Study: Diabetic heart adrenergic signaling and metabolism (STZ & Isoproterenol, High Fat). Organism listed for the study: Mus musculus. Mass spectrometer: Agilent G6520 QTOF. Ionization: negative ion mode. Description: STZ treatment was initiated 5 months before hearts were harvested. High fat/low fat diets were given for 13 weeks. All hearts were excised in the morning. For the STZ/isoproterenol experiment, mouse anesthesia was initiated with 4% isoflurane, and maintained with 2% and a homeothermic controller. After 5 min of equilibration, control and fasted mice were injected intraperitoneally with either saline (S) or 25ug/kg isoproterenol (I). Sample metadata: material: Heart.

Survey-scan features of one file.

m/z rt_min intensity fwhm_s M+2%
176.888 0.17 8.2e2 13 -
262.994 0.29 9.0e2 21 -
345.068 0.29 7.0e2 6 -
330.902 0.34 1.1e3 104 -
249.020 0.34 1.0e3 9 -
327.010 0.35 7.3e2 8 -
599.210 0.37 1.1e3 10 -
332.252 0.39 1.1e3 9 -
314.889 0.40 6.6e2 29 -
195.798 0.42 9.8e2 26 -
345.070 0.42 7.7e2 10 -
519.081 0.44 6.8e2 8 -
230.901 0.45 8.0e2 34 -
214.897 0.48 6.6e2 6 -
422.207 0.50 7.5e2 42 -
176.886 0.52 1.1e3 19 -
265.013 0.53 8.4e2 34 -
430.957 0.53 6.5e2 47 -
176.968 0.55 7.6e2 8 -
288.895 0.57 1.2e3 16 -
327.007 0.57 8.1e2 13 -
230.972 0.62 6.4e2 14 -
209.054 0.63 6.8e2 16 -
152.929 0.63 6.6e2 36 -
600.215 0.67 7.9e2 10 -
176.892 0.68 8.8e2 7 -
290.040 0.68 7.3e2 12 -
259.909 0.70 7.6e2 9 -
330.958 0.72 7.1e2 33 -
120.029 0.73 8.9e2 45 -
938.958 0.73 6.9e2 7 -
291.076 0.77 7.2e2 12 -
466.109 0.78 7.1e2 5 -
234.985 0.83 8.7e2 23 -
291.082 0.83 8.1e2 36 -
233.909 0.83 7.3e2 43 -
212.069 0.85 9.4e2 42 -
174.944 0.85 8.4e2 8 -
253.004 0.85 6.3e2 18 -
196.891 0.87 8.8e2 56 -
248.960 0.88 1.2e3 47 -
345.067 0.92 1.2e3 13 -
288.893 0.93 9.3e2 56 -
519.088 0.95 8.9e2 75 -
272.087 0.95 7.7e2 25 -
262.990 0.97 1.0e3 7 -
202.041 0.97 7.2e2 7 -
262.996 0.98 8.9e2 11 -
234.909 1.00 8.1e2 25 -
233.913 1.00 7.1e2 8 -
230.903 1.05 6.8e2 13 -
130.982 1.07 6.5e2 53 -
260.903 1.10 7.0e2 18 -
613.872 1.10 6.5e2 34 -
327.010 1.11 9.7e2 38 -
332.252 1.13 1.2e3 49 -
209.056 1.13 9.1e2 30 -
937.965 1.13 8.0e2 72 -
329.074 1.13 6.3e2 34 -
636.183 1.15 1.0e3 38 -
234.909 1.16 8.4e2 29 -
193.042 1.20 1.2e3 83 -
202.040 1.21 9.5e2 13 -
330.959 1.21 8.5e2 9 -
196.893 1.21 8.2e2 17 -
230.902 1.21 8.2e2 20 -
274.037 1.23 1.1e3 55 -
176.887 1.25 1.2e3 69 -
272.086 1.26 7.2e2 16 -
193.045 1.28 1.0e3 10 -
233.910 1.28 8.7e2 34 -
210.919 1.30 1.1e3 32 -
407.138 1.30 9.2e2 56 -
176.971 1.30 8.1e2 18 -
192.056 1.31 8.7e2 86 -
393.270 1.31 6.4e2 34 -
227.186 1.33 7.6e2 47 -
265.011 1.35 8.9e2 58 -
188.927 1.35 7.5e2 62 -
290.044 1.35 7.1e2 20 -
202.043 1.35 6.7e2 10 -
327.015 1.38 1.2e3 20 -
177.031 1.40 1.2e3 57 -
202.039 1.41 7.3e2 16 -
256.220 1.41 7.0e2 36 -
380.957 1.41 6.8e2 31 -
176.969 1.43 6.6e2 10 -
330.961 1.45 8.3e2 8 -
174.941 1.45 7.3e2 7 -
174.047 1.50 1.2e3 99 -
274.038 1.50 1.1e3 20 -
345.075 1.50 9.2e2 13 -
265.015 1.51 9.0e2 22 -
230.969 1.51 6.8e2 8 -
613.879 1.51 6.6e2 6 -
196.891 1.53 7.9e2 22 -
327.011 1.55 1.1e3 21 -
199.792 1.55 6.9e2 36 -
280.969 1.56 7.4e2 96 -
332.902 1.56 6.6e2 13 -
